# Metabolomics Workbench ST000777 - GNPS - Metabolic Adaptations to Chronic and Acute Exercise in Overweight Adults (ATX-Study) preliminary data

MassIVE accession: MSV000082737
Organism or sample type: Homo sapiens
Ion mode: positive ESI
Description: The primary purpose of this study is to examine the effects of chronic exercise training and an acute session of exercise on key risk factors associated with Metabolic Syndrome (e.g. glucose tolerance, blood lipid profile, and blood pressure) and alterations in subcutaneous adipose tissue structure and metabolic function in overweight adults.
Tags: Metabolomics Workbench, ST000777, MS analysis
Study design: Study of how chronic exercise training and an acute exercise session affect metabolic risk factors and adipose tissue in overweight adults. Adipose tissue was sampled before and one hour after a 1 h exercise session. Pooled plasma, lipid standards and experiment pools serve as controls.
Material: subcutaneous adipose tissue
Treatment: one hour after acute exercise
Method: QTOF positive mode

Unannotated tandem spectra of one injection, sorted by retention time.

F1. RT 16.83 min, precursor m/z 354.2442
strong (>30%): 88.1136
medium (5-30%): 102.1309 107.9662 186.9950 207.1031 266.0287 293.9806 319.2281 337.1585
weak (<5%): 73.0323 104.9910 337.1694

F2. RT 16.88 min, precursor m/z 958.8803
strong (>30%): 958.8720
weak (<5%): 100.1137 102.1267 601.5123 603.5301 631.5571 659.5829 659.6013 661.6143 876.7027 941.7587 941.7836

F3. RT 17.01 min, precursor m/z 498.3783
strong (>30%): 372.9698 413.2634 498.3720
medium (5-30%): 88.1129 344.9476 463.1095
weak (<5%): 344.9319

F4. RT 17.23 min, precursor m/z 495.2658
strong (>30%): 413.2659
medium (5-30%): 374.9378 434.9539 495.2667
weak (<5%): 102.1297 103.1311 301.1467 344.9841 390.9726 416.9225 435.0009

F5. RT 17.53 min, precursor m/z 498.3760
strong (>30%): 372.9714 413.2670 498.3827
medium (5-30%): 88.1139 102.1242 301.1450 416.2710
weak (<5%): 344.9312 344.9469 385.0033

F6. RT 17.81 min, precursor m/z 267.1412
strong (>30%): 88.1137 98.9898 162.9310 164.9169 208.1429 239.1469 239.1611 249.1902 249.2045 250.1736 267.1429
medium (5-30%): 98.9830

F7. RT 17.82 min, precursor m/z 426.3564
strong (>30%): 88.1133 100.1119 426.3505
medium (5-30%): 59.0627 224.0668 240.1290 243.9519 305.9348 336.8590 354.8654 366.2174
weak (<5%): 95.0888 135.0776 296.8748 409.2994

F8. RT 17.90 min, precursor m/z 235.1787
strong (>30%): 86.0967 176.8892 179.1095 218.1149
medium (5-30%): 57.0727 58.0681 156.9778 175.8841 177.0813 190.8879

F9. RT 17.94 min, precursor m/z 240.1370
strong (>30%): 195.1227 223.1183 240.1379
medium (5-30%): 73.0262 85.0366 89.0597 127.0849 180.9726 223.1443
weak (<5%): 127.0924 133.0835

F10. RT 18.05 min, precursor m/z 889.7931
strong (>30%): 889.8032
medium (5-30%): 589.5081 590.4990 592.5139
weak (<5%): 59.0593 59.0680 604.5510

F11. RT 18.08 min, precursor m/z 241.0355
strong (>30%): 180.9780
medium (5-30%): 98.9764 128.0918 224.1210 241.0332
weak (<5%): 138.9585 181.9845 196.1255

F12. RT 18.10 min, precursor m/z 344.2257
strong (>30%): 98.9852 250.9994 327.0071 327.0776
medium (5-30%): 152.0614 174.9930 215.0297 233.0350 327.1999 344.2277
weak (<5%): 80.9750 153.0813 170.0680 251.0467 256.9644 283.8963 283.9748 327.1664

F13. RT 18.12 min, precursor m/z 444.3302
strong (>30%): 315.1790 427.3003 444.3257
medium (5-30%): 121.0630 133.0843 177.1107 217.9745 235.9850 323.9654 340.0219 384.0027
weak (<5%): 89.0601 165.0906 175.9135 233.1856 277.2215 323.9425 427.2768

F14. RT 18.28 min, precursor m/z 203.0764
strong (>30%): 82.9991 101.0108 143.0551
medium (5-30%): 111.0063 143.0195 161.9695
weak (<5%): 203.0784

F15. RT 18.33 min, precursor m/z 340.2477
strong (>30%): 340.2485
medium (5-30%): 88.1130 159.0013 175.9386 211.0936 211.1026
weak (<5%): 57.0734

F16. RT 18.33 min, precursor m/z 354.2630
strong (>30%): 354.2623
medium (5-30%): 88.1134 205.0703 225.1064 319.2325
weak (<5%): 73.0311 133.0902

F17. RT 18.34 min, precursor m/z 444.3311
strong (>30%): 315.1777 427.3068 444.3279
medium (5-30%): 121.0713 175.9122 190.9895 217.9622 278.0172 323.9577 340.0038 384.0199
weak (<5%): 69.0346 133.0845 157.9144 177.1134 261.9532 323.9865 339.0007

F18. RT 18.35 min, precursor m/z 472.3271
strong (>30%): 472.3253
medium (5-30%): 315.1719 427.3036
weak (<5%): 73.0332 121.0656 133.0885 209.1091 209.1214 289.9590 315.1935

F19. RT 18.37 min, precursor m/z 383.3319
strong (>30%): 172.9789 278.9715 322.9875 383.3301
medium (5-30%): 88.1123 130.9331 174.9260 202.9637 218.9113 218.9458 219.0220 234.9790 240.9994 256.9650 260.9562 321.0277 322.9538 339.0024

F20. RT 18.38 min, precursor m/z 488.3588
strong (>30%): 359.1967 471.3250 488.3563
weak (<5%): 133.0871

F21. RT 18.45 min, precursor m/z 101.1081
strong (>30%): 59.0635 101.1091
medium (5-30%): 55.0555 55.0614 56.0612 83.0001 84.0887
weak (<5%): 60.0498 84.0990

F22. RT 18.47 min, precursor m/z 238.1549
strong (>30%): 175.0956 238.1526
medium (5-30%): 84.0843 88.1129 95.0227 196.1494 196.9247
weak (<5%): 87.0463 196.1115

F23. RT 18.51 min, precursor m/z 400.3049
strong (>30%): 88.1127 271.1537 327.2021 339.9677 383.2783 400.3002
medium (5-30%): 73.0296 89.0625 121.0682 133.0851 165.0861 165.0953 256.9559 257.9671 338.9576 338.9709 340.0046 355.1842

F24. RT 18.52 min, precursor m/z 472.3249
strong (>30%): 472.3267
medium (5-30%): 165.0963 315.1812 427.3037
weak (<5%): 57.0786 121.0673 133.0896 233.1933 277.2115 315.1635 412.0323 412.0839

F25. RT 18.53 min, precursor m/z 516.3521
strong (>30%): 516.3542
medium (5-30%): 359.1983
weak (<5%): 256.9727 351.8699

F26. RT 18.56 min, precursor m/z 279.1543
strong (>30%): 98.9768 158.9969 159.0331
medium (5-30%): 149.0239 201.0466 219.0545 219.0902
weak (<5%): 54.9881 71.9546 99.0129 157.0560 173.0509 177.0450 219.0176

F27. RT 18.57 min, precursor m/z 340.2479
strong (>30%): 211.0981 340.2486
medium (5-30%): 57.0726 73.0299 98.9753 159.9999 257.9705
weak (<5%): 59.0668 87.0420 88.1101 102.1290 113.1313 159.0017 171.0756 220.0501 279.9439 295.1134 323.1786

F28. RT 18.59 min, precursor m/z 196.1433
strong (>30%): 73.0296 151.0982 154.9765 179.0928 196.1467
medium (5-30%): 69.9647 112.0494 113.9542 154.0982
weak (<5%): 58.0666 113.9461

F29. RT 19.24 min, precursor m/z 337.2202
strong (>30%): 216.9485
medium (5-30%): 98.9777 172.9451 214.9552 256.9606 277.0081 337.2236
weak (<5%): 59.0635 84.0815 154.9307 214.9902 254.1511 276.9215 276.9568

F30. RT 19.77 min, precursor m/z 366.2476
strong (>30%): 88.1126 279.0931
medium (5-30%): 201.0466 366.2425
weak (<5%): 139.0132 181.0637 223.1063 282.1842 306.1496 324.1861 324.2039

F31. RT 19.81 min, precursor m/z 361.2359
strong (>30%): 240.9863 361.2349
medium (5-30%): 98.9762 256.9395 257.0005 301.0409
weak (<5%): 88.1147 198.9580 214.9482 240.9150 241.9838 256.9523 259.0011 300.9227 300.9620 300.9865 301.0770
